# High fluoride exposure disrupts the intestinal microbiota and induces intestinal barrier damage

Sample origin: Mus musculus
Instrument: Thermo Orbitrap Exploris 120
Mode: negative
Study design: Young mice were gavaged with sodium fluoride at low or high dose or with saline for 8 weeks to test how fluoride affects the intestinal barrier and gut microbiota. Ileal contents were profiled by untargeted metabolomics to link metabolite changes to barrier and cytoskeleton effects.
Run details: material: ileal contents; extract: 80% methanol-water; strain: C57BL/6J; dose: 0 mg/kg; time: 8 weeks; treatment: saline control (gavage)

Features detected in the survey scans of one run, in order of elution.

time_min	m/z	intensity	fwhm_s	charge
6.49	450.3003	8.4e5	2	1
6.49	307.2039	5.9e5	3	1
6.49	371.1521	3.6e6	3	1
6.49	608.3737	7.4e5	2	1
6.50	623.4150	9.8e5	3	1
6.50	674.5350	9.0e5	2	1
6.50	563.1421	5.4e5	2	-
6.50	610.5046	4.8e5	2	1
6.50	470.2880	4.0e5	2	-
6.50	438.2771	2.0e6	2	1
6.50	438.1944	1.8e6	3	1
6.50	374.2458	7.2e5	3	1
6.50	565.1390	3.9e5	3	-
6.51	473.3262	1.6e6	3	1
6.51	537.2961	7.8e5	2	1
6.51	877.6080	7.4e5	2	1
6.51	746.5353	6.8e5	2	-
6.51	572.2309	5.4e5	2	-
6.51	813.5758	5.4e5	2	1
6.52	510.2771	2.4e6	3	1
6.52	285.2429	1.2e6	3	1
6.52	949.6066	9.7e5	2	1
6.52	542.2878	8.8e5	3	1
6.53	416.3159	4.1e5	3	-
6.54	116.9208	2.0e6	4	-
6.54	436.2613	8.0e5	2	1
6.54	441.2969	5.8e5	3	-
6.55	500.2100	3.4e6	3	1
6.55	326.2693	1.1e6	3	1
6.55	903.6696	5.3e5	3	1
6.55	447.1334	5.0e5	3	-
6.55	853.6065	4.8e5	1	1
6.55	100.9263	4.5e5	3	-
6.55	426.1942	4.4e5	1	-
6.55	428.3157	1.0e6	2	1
6.55	327.1261	1.0e6	2	1
6.55	876.6762	4.6e5	5	-
6.55	471.2774	4.5e5	2	-
6.55	434.2722	4.2e5	2	-
6.55	644.4550	3.9e5	2	-
6.56	819.6239	3.2e6	1	1
6.56	757.6085	2.9e6	2	1
6.56	488.0736	1.5e6	3	1
6.56	467.2821	1.1e6	2	1
6.56	100.9368	9.6e5	5	-
6.56	476.2316	8.7e5	2	1
6.56	446.2880	8.6e5	2	1
6.56	806.5984	8.5e5	6	1
6.56	779.5929	7.5e5	1	1
6.56	528.2411	4.7e5	2	-
6.56	363.2084	4.7e5	2	-
6.56	757.3967	4.6e5	3	-
6.56	868.4793	4.4e5	1	1
6.56	706.4714	4.3e5	2	-
6.56	881.6391	1.0e6	1	1
6.56	558.2520	9.0e5	2	1
6.56	321.2192	7.7e5	14	-
6.56	538.2462	7.3e5	2	1
6.56	165.0189	6.8e5	2	-
6.56	655.4718	6.0e5	2	1
6.56	508.3032	5.8e5	2	1
6.56	862.6601	4.9e5	4	-
6.56	726.6238	4.8e5	5	1
6.56	492.0676	4.6e5	3	1
6.56	100.9602	4.6e5	3	-
6.56	130.9288	4.5e5	3	-
6.56	230.0526	4.2e5	3	-
6.56	588.4658	4.1e5	3	-
6.56	100.9299	7.5e5	3	-
6.56	603.3529	7.3e5	2	1
6.56	267.1432	6.6e5	4	-
6.56	448.1278	5.5e5	3	-
6.56	514.1654	5.4e5	2	1
6.56	395.2198	4.2e5	3	-
6.56	475.1627	4.2e5	4	1
6.57	132.8999	1.9e6	8	-
6.57	446.1310	1.3e6	3	-
6.57	466.2260	1.0e6	2	1
6.57	738.3948	6.5e5	3	1
6.57	412.3057	4.9e5	2	1
6.57	491.0734	4.1e5	3	-
6.57	366.3004	3.3e6	2	1
6.57	402.2769	5.9e5	2	1
6.57	503.3115	4.6e5	3	1
6.57	620.4810	4.2e5	3	1
6.59	155.8653	6.7e5	8	-
6.60	153.8682	1.2e6	7	-
6.60	611.1420	7.5e5	3	1
6.61	518.2879	1.7e6	3	1
6.61	513.2950	1.3e6	3	1
6.61	548.2314	9.4e5	2	1
6.61	569.1998	7.4e5	3	1
6.61	590.2192	4.1e5	3	1
6.61	568.2362	1.0e6	2	1
6.61	586.2022	8.4e5	2	1
6.62	536.2135	1.4e6	2	1
6.62	572.1906	4.2e5	2	1
6.62	618.2129	4.2e5	3	1
6.63	579.3893	1.4e6	3	1
6.63	750.5293	5.6e5	3	1
6.64	339.2320	2.8e6	2	1
6.64	832.4859	6.0e5	5	1
6.65	476.3159	2.3e6	2	1
6.65	877.6067	5.4e5	4	1
6.65	352.2846	2.9e6	4	1
6.65	552.2170	5.2e5	2	-
6.65	484.3033	4.8e5	3	-
6.66	479.3122	1.2e6	2	1
6.66	576.2419	5.4e5	3	-
6.66	903.6242	4.3e5	2	1
6.66	545.1992	1.1e6	2	1
6.66	875.5901	8.0e5	3	1
6.66	918.6474	6.8e5	2	-
6.66	587.1417	5.6e5	2	-
6.66	589.1391	5.4e5	2	1
6.66	566.2178	4.5e5	2	-
6.67	489.2960	2.0e6	2	1
6.67	100.9288	1.1e6	2	-
6.67	201.8586	5.4e5	48	-
6.68	534.2517	1.8e6	3	1
6.68	833.6395	1.6e6	3	1
6.68	452.2100	1.3e6	2	-
6.68	94.8462	1.0e6	2	-
6.68	892.6112	9.4e5	3	1
6.68	779.5928	8.2e5	2	1
6.68	514.2467	6.9e5	2	-
6.68	94.9577	6.5e5	1	-
6.68	919.6508	4.7e5	3	-
6.68	93.7368	4.4e5	2	-
6.68	953.5329	4.1e5	2	-
6.68	353.1416	2.9e6	3	1
6.68	494.2876	2.8e6	3	1
6.68	754.5976	2.2e6	2	1
6.68	692.4554	1.7e6	2	1
6.68	544.2359	1.4e6	3	1
6.68	830.4646	1.0e6	2	1
6.68	613.2337	8.0e5	2	1
6.68	682.4710	7.7e5	1	1
6.68	820.4798	6.1e5	1	1
6.68	100.9071	4.9e5	3	-
6.68	363.2659	4.5e5	3	-
6.68	100.9604	4.2e5	3	-
6.68	655.1962	4.1e5	4	-
6.68	850.6344	4.1e5	3	-
6.69	422.1310	1.9e6	3	1
6.69	497.2927	8.8e5	3	1
6.69	614.3549	8.0e5	2	1
6.69	574.4511	8.0e5	2	-
6.69	398.3712	6.4e5	2	-
6.69	616.4610	5.4e5	2	-
6.69	744.6135	5.4e5	2	-
6.69	720.4988	4.9e5	1	1
6.69	114.9338	3.8e6	3	-
6.69	427.2148	3.2e6	3	1
6.69	118.9266	2.3e6	2	-
6.69	231.9312	2.3e6	2	-
6.69	133.9233	1.2e6	4	-
6.69	690.3942	9.9e5	3	1
6.69	388.2850	9.7e5	2	-
6.69	267.1432	9.3e5	3	-
6.69	467.2816	8.4e5	3	1
6.69	588.4659	7.9e5	2	-
6.69	490.1655	6.4e5	2	-
6.69	474.3610	5.9e5	3	1
6.69	488.2096	5.3e5	2	-
6.69	432.1600	5.0e5	2	-
6.69	602.4458	4.9e5	3	1
6.69	402.2309	4.8e5	1	-
6.69	866.6868	4.5e5	1	-
6.69	187.0469	4.0e5	3	-
6.69	410.2729	3.9e5	2	-
6.70	760.5566	3.4e6	4	1
6.70	427.1574	2.4e6	2	1
6.70	194.9054	1.2e6	2	-
6.70	165.0189	1.1e6	3	-
6.70	102.9376	1.1e6	5	-
6.70	100.9390	6.1e5	3	-
6.70	427.3780	5.2e5	4	-
6.70	621.4358	5.1e5	3	-
6.70	467.0740	3.8e5	3	-
6.70	442.3317	1.8e6	2	1
6.70	100.9291	1.1e6	3	-
6.70	630.5089	1.1e6	4	1
6.70	809.6394	8.5e5	1	1
6.70	539.3032	5.7e5	3	-
6.70	709.3971	5.5e5	3	-
6.70	230.0526	5.2e5	3	-
6.70	355.3205	4.8e5	4	-
6.70	100.9292	1.1e6	3	-
6.70	429.1940	9.6e5	1	1
6.70	542.2569	9.3e5	1	1
6.70	616.2053	7.8e5	4	1
6.70	720.6131	6.5e5	2	1
6.70	658.4713	5.6e5	2	1
6.70	796.4810	5.6e5	1	-
6.70	702.4391	5.4e5	3	-
6.70	478.3084	4.6e5	1	-
6.71	510.2520	2.3e6	2	1
6.71	464.0735	1.6e6	3	1
6.71	504.2414	1.6e6	2	1
6.71	490.2464	1.0e6	2	1
6.71	797.6399	6.1e5	2	1
6.72	455.3116	1.8e6	2	1
6.72	440.2930	7.5e5	2	1
6.72	460.3034	1.1e6	3	1
6.72	451.1626	5.5e5	4	-
6.73	197.8075	2.6e6	5	-
6.73	370.2953	4.7e5	2	-
6.73	511.2158	4.1e5	2	-
6.73	884.6646	4.1e5	3	1
6.73	195.8105	1.9e6	5	-
6.73	199.8046	1.2e6	5	-
6.73	553.1574	6.7e5	2	1
6.75	486.1977	4.6e5	3	1
6.75	386.2724	1.2e6	3	1
6.76	244.8482	4.9e5	45	-
6.76	117.9284	2.5e6	1	-
6.76	407.2644	9.2e5	2	1
6.76	453.2691	4.9e5	3	-
6.77	234.8194	8.7e5	4	-
6.77	443.2412	4.1e5	3	1
6.78	878.4914	6.8e5	3	1
6.78	433.2620	4.4e5	8	-
6.78	850.4973	1.5e6	4	1
6.78	591.2655	5.5e5	6	1
6.78	100.9071	4.7e5	2	-
6.78	446.1018	4.5e5	2	-
6.79	768.5381	1.9e6	4	1
6.79	554.3363	1.1e6	3	1
6.79	402.1625	8.0e5	4	-
6.79	100.9261	4.7e5	2	-
6.79	429.1731	2.2e6	3	1
6.79	672.4505	8.0e5	2	1
6.79	702.4394	6.9e5	2	1
6.79	620.4806	6.7e5	1	-
6.80	526.2257	1.9e6	6	-
6.80	398.1312	1.8e6	3	-
6.80	440.0734	1.1e6	4	-
6.80	467.2817	9.5e5	3	-
6.80	442.0705	9.1e5	4	1
6.80	550.2251	7.3e5	4	1
6.80	467.3281	6.0e5	1	-
6.80	427.2150	4.7e5	4	-
6.80	99.9256	2.0e6	8	-
6.80	573.4516	1.6e6	3	-
6.80	133.9233	1.5e6	8	-
6.80	736.5176	1.3e6	7	-
6.80	642.3944	1.2e6	2	-
6.80	404.3157	1.1e6	2	-
6.80	436.2877	9.6e5	2	-
6.80	619.4209	9.5e5	7	1
6.80	633.4357	9.5e5	3	-
6.80	400.1284	7.7e5	3	-
6.80	846.6655	7.6e5	3	1
6.80	512.2680	6.8e5	4	-
6.80	609.5275	6.5e5	5	-
6.80	468.2847	6.0e5	3	-
6.80	453.2299	6.0e5	5	-
6.80	764.5487	5.5e5	7	-
6.80	562.2292	5.5e5	2	-
6.80	718.5335	5.2e5	6	-
6.80	337.2047	5.2e5	4	-
6.80	516.2412	5.0e5	5	-
6.80	493.2962	4.9e5	5	-
6.80	571.2564	4.7e5	4	-
6.80	690.5059	4.5e5	5	-
6.80	529.3998	3.9e5	2	-
6.81	462.3036	3.5e6	2	1
6.81	397.3677	3.5e6	3	1
6.81	471.3316	2.5e6	2	1
6.81	726.6238	2.3e6	3	1
6.81	588.4656	1.9e6	3	1
6.81	700.6078	1.9e6	3	1
6.81	574.4513	1.8e6	3	1
6.81	113.9260	1.8e6	9	-
6.81	271.2272	1.6e6	3	1
6.81	886.6601	1.4e6	5	-
6.81	888.6750	1.2e6	7	1
6.81	378.3002	1.2e6	3	1
6.81	355.3210	1.2e6	2	1
6.81	466.1653	1.1e6	3	1
6.81	728.6384	1.0e6	3	1
6.81	513.2888	9.6e5	4	-
6.81	628.5508	9.5e5	3	1
6.81	497.2924	8.7e5	6	1
6.81	876.6766	8.6e5	6	1
6.81	557.4564	8.2e5	3	-
6.81	402.2311	6.9e5	2	-
6.81	427.3783	6.8e5	3	-
6.81	481.2979	6.2e5	3	-
6.81	485.3263	5.6e5	2	-
6.81	687.5549	5.2e5	6	-
6.81	515.2872	5.2e5	3	-
6.81	505.4249	5.2e5	4	-
6.81	352.2847	5.0e5	2	-
6.81	477.3034	4.7e5	3	-
6.81	630.4771	4.1e5	3	-
6.81	325.2168	3.9e5	3	-
6.81	366.2999	3.9e5	2	-
6.81	554.4781	3.8e5	3	-
6.81	684.6126	3.8e5	2	-
6.81	279.2323	3.5e6	2	1
6.81	416.3162	3.0e6	3	1
6.81	339.1989	2.6e6	4	1
6.81	582.5089	2.3e6	7	1
6.81	165.0189	2.0e6	5	-
6.81	446.3267	1.8e6	2	1
6.81	630.5088	1.6e6	3	1
6.81	194.9054	1.6e6	3	-
6.81	473.2817	1.6e6	6	-
6.81	474.3613	1.4e6	3	1
6.81	616.4606	1.4e6	3	1
6.81	566.4779	1.4e6	3	1
6.81	483.2766	1.3e6	5	1
6.81	230.0527	1.2e6	3	-
6.81	217.8535	1.1e6	2	-
6.81	399.3466	1.1e6	3	1
6.81	846.5544	1.1e6	4	1
6.81	672.5768	1.1e6	3	1
6.81	453.3941	9.6e5	3	1
6.81	479.2777	9.5e5	3	-
6.81	654.5092	8.7e5	3	-
6.81	459.2776	8.2e5	3	1
6.81	283.2637	7.1e5	2	-
6.81	86.5082	6.9e5	3	-
6.81	474.3019	6.8e5	3	1
6.81	738.5059	6.8e5	2	-
6.81	187.9415	6.8e5	3	-
6.81	559.4720	6.7e5	2	-
6.81	616.4939	6.6e5	3	-
6.81	130.9288	6.5e5	9	-
6.81	327.2323	6.1e5	2	-
6.81	463.2871	6.1e5	4	-
6.81	560.4345	5.3e5	2	-
6.81	546.2516	5.0e5	2	-
6.81	785.5779	4.7e5	4	-
6.81	144.0412	4.1e5	4	-
6.81	614.5349	4.1e5	2	-
6.81	648.5203	4.0e5	3	-
6.82	411.3833	3.1e6	3	1
6.82	602.4454	2.1e6	3	1
6.82	608.5250	1.9e6	2	-
6.82	297.1524	1.7e6	3	1
6.82	865.5007	1.6e6	6	1
6.82	890.6912	1.4e6	6	1
6.82	479.3190	1.2e6	4	-
6.82	187.0468	1.1e6	4	-
6.82	588.4304	1.1e6	2	-
6.82	609.2759	8.2e5	4	1
6.82	487.2876	8.2e5	3	-
6.82	476.2772	8.1e5	3	1
6.82	732.5609	7.9e5	3	1
6.82	479.0821	7.2e5	1	-
6.82	602.4812	6.9e5	3	1
6.82	311.2010	6.6e5	3	-
6.82	419.2557	6.5e5	3	-
6.82	710.6292	6.2e5	3	1
6.82	643.3977	6.0e5	2	-
6.82	467.1884	5.9e5	3	-
6.82	381.3365	5.9e5	2	-
6.82	214.8588	5.9e5	2	-
6.82	259.1005	5.3e5	2	-
6.82	402.3005	5.3e5	3	-
6.82	83.9310	5.2e5	9	-
6.82	716.5210	5.0e5	3	-
6.82	617.2071	4.8e5	4	-
6.82	493.4616	4.8e5	7	-
6.82	612.5197	4.7e5	3	-
6.82	399.1334	4.6e5	3	-
6.82	833.4873	4.4e5	2	-
6.82	417.2129	4.2e5	2	-
6.82	698.5910	3.9e5	4	-
6.82	381.1938	3.8e6	4	1
6.82	655.1969	1.1e6	6	1
6.82	427.1580	1.0e6	6	-
6.82	646.4258	9.2e5	3	1
6.82	487.3262	8.5e5	2	-
6.82	887.6638	8.1e5	3	-
6.82	514.2261	7.8e5	3	-
6.82	573.3689	7.3e5	1	-
6.82	527.2287	7.1e5	6	1
6.82	84.9385	7.0e5	7	-
6.82	650.5350	5.9e5	4	1
6.82	817.5008	5.8e5	3	-
6.82	440.3162	5.2e5	3	-
6.82	740.5192	4.3e5	5	-
6.82	507.2722	4.1e5	2	-
6.82	325.2374	4.0e5	4	-
6.82	714.5074	3.9e5	5	-
6.82	490.3562	3.9e5	3	-
6.83	396.3108	1.3e6	3	1
6.83	717.5293	8.1e5	7	-
6.83	481.2570	4.9e5	3	-
6.83	192.9284	4.6e5	8	-
6.83	267.1521	4.3e5	4	-
6.83	861.5789	4.1e5	4	-
6.83	128.9282	1.7e6	9	-
6.83	616.2049	1.1e6	4	-
6.83	618.2029	1.0e6	4	1
6.83	539.3839	7.8e5	3	-
